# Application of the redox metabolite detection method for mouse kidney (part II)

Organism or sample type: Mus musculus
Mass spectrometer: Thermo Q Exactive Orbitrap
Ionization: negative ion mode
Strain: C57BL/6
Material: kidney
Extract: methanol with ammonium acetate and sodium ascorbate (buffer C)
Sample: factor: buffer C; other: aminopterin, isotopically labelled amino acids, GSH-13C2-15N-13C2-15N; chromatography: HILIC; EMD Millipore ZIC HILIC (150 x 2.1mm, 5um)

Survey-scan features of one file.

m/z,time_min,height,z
263.107,3.74,2.9e5,1
172.062,3.74,1.7e5,-
385.094,3.74,7.5e4,2
116.960,3.76,6.0e5,-
238.021,3.76,8.7e4,-
197.155,3.76,8.0e4,-
255.089,3.79,5.2e5,-
204.067,3.79,2.6e5,-
295.130,3.79,1.4e5,-
167.046,3.79,8.7e4,-
272.125,3.79,8.0e4,-
228.932,3.79,7.2e4,-
245.030,3.81,3.7e5,-
274.093,3.81,1.2e5,-
213.006,3.81,2.0e5,-
160.949,3.81,1.8e5,-
127.004,3.81,1.5e5,-
162.023,3.84,5.5e5,-
101.024,3.84,5.1e5,-
187.098,3.84,1.2e5,-
256.092,3.84,8.7e4,-
163.062,3.84,7.9e4,-
131.024,3.84,7.1e4,-
363.573,3.86,2.7e5,2
153.067,3.86,1.1e5,-
114.020,3.86,7.4e4,-
334.061,3.89,2.0e5,-
316.050,3.89,1.2e5,1
213.998,3.89,1.1e5,-
222.077,3.89,9.1e4,-
186.023,3.89,8.6e4,-
259.130,3.90,1.4e5,-
271.155,3.90,1.3e5,1
132.012,3.91,6.4e5,-
158.046,3.91,9.3e4,-
177.034,3.91,9.0e4,-
124.040,3.93,1.3e5,-
118.041,3.93,7.6e4,-
155.071,3.93,7.3e4,-
143.035,3.93,7.1e4,-
96.977,3.96,3.8e5,-
123.056,3.96,1.0e5,-
445.603,3.96,7.6e4,2
197.118,3.96,7.4e4,-
86.000,3.98,1.6e5,-
189.096,3.98,1.4e5,-
149.995,3.98,7.7e4,-
151.013,4.01,1.4e5,-
112.017,4.01,1.0e5,-
524.235,4.01,7.6e4,-
219.015,4.01,7.2e4,-
187.109,4.03,3.5e5,-
174.077,4.03,2.7e5,-
131.071,4.03,1.9e5,-
159.066,4.03,1.6e5,-
413.139,4.03,1.0e5,-
728.156,4.03,8.9e4,-
75.009,4.06,6.0e5,-
143.046,4.06,4.4e5,-
177.040,4.06,2.5e5,-
217.119,4.06,2.2e5,-
148.907,4.06,1.7e5,-
232.998,4.06,1.3e5,-
301.093,4.06,9.6e4,-
274.011,4.06,9.2e4,-
202.018,4.06,8.7e4,-
362.999,4.06,8.6e4,-
154.999,4.06,7.9e4,-
252.029,4.06,7.9e4,-
401.058,4.06,7.1e4,1
236.005,4.08,7.4e5,-
146.908,4.08,3.3e5,-
363.051,4.08,3.3e5,1
111.056,4.08,1.9e5,-
325.108,4.08,1.8e5,-
273.016,4.08,1.4e5,-
160.062,4.08,8.8e4,-
266.089,4.08,8.7e4,-
221.155,4.08,7.1e4,-
379.076,4.11,2.4e5,1
144.975,4.11,2.0e5,-
258.146,4.11,1.7e5,1
175.098,4.11,1.0e5,-
232.119,4.11,9.4e4,-
243.099,4.11,8.5e4,-
166.054,4.13,5.6e5,-
211.016,4.13,4.0e5,-
208.029,4.13,2.5e5,-
165.063,4.13,8.9e4,-
214.109,4.13,7.2e4,-
192.038,4.16,1.1e5,-
331.133,4.16,7.6e4,-
183.103,4.16,7.1e4,-
430.091,4.18,7.5e4,-
215.104,4.18,7.4e5,-
179.989,4.18,7.1e4,-
306.029,4.21,1.3e5,-
408.145,4.21,9.5e4,-
129.031,4.23,2.1e5,-
202.072,4.23,1.9e5,-
74.025,4.23,7.4e4,-
379.016,4.25,2.4e5,-
370.057,4.25,1.5e5,-
289.050,4.26,3.3e5,1
497.072,4.26,3.0e5,1
183.041,4.26,2.3e5,-
116.934,4.26,1.2e5,-
118.023,4.26,9.9e4,-
157.051,4.26,8.1e4,-
271.130,4.26,8.0e4,-
243.012,4.28,7.5e4,-
281.099,4.28,2.3e5,-
499.088,4.28,1.6e5,-
216.107,4.28,9.9e4,-
210.986,4.28,8.6e4,-
255.062,4.28,7.3e4,-
221.030,4.31,6.7e5,-
283.069,4.31,2.2e5,1
338.088,4.31,1.4e5,-
139.051,4.31,1.1e5,-
529.098,4.31,8.9e4,1
311.032,4.31,8.3e4,-
110.976,4.33,2.1e5,-
72.017,4.33,1.7e5,-
227.129,4.33,1.4e5,-
274.112,4.33,1.2e5,-
198.954,4.33,1.1e5,-
196.134,4.33,9.4e4,-
165.056,4.33,8.3e4,-
244.985,4.33,7.6e4,-
322.077,4.33,7.6e4,-
392.120,4.35,7.5e4,-
161.009,4.36,5.6e5,-
255.099,4.36,3.8e5,-
273.073,4.36,2.3e5,-
149.046,4.36,1.5e5,-
240.085,4.36,1.2e5,-
160.007,4.36,9.6e4,-
207.139,4.36,9.0e4,-
145.123,4.36,7.1e4,-
207.087,4.38,4.1e5,-
284.061,4.38,1.1e5,-
224.056,4.38,7.9e4,-
477.052,4.40,1.4e5,1
266.067,4.40,7.2e4,-
187.098,4.43,7.4e4,-
133.051,4.45,1.3e5,-
244.130,4.47,7.2e4,-
73.030,4.48,6.9e5,-
111.009,4.48,6.9e5,-
122.968,4.48,2.8e5,-
243.051,4.48,2.4e5,1
138.942,4.48,1.8e5,-
137.036,4.48,1.7e5,-
350.037,4.48,1.5e5,1
168.053,4.48,1.4e5,-
293.997,4.48,1.0e5,-
188.056,4.48,1.0e5,-
197.043,4.48,8.2e4,-
88.040,4.48,7.4e4,-
358.199,4.50,1.0e5,-
85.030,4.50,6.8e5,-
176.028,4.50,7.4e4,-
215.067,4.53,1.3e5,-
135.045,4.53,8.8e4,-
258.921,4.53,8.0e4,-
94.984,4.53,7.3e4,-
326.074,4.55,8.8e4,-
147.066,4.55,3.5e5,-
190.018,4.55,8.6e4,-
249.027,4.55,8.1e4,-
140.978,4.58,1.5e5,-
188.939,4.58,1.3e5,-
169.062,4.58,7.5e4,-
142.015,4.58,7.1e4,-
103.040,4.60,7.5e5,-
261.055,4.60,6.3e5,-
148.007,4.60,3.1e5,-
127.040,4.60,1.5e5,-
149.995,4.60,7.6e4,-
208.986,4.63,1.2e5,-
168.014,4.63,1.1e5,-
227.020,4.63,9.0e4,-
228.932,4.63,7.5e4,-
410.149,4.65,2.5e5,1
321.046,4.65,1.6e5,-
347.043,4.65,1.5e5,-
201.088,4.65,1.1e5,-
210.026,4.65,1.0e5,-
147.030,4.68,5.5e5,-
181.051,4.70,5.4e5,-
416.093,4.70,5.3e5,-
204.034,4.70,1.9e5,-
436.078,4.70,9.1e4,-
251.078,4.70,8.5e4,-
249.098,4.70,7.5e4,-
122.033,4.70,7.1e4,-
146.054,4.73,2.2e5,-
433.104,4.73,1.6e5,-
133.014,4.73,1.1e5,-
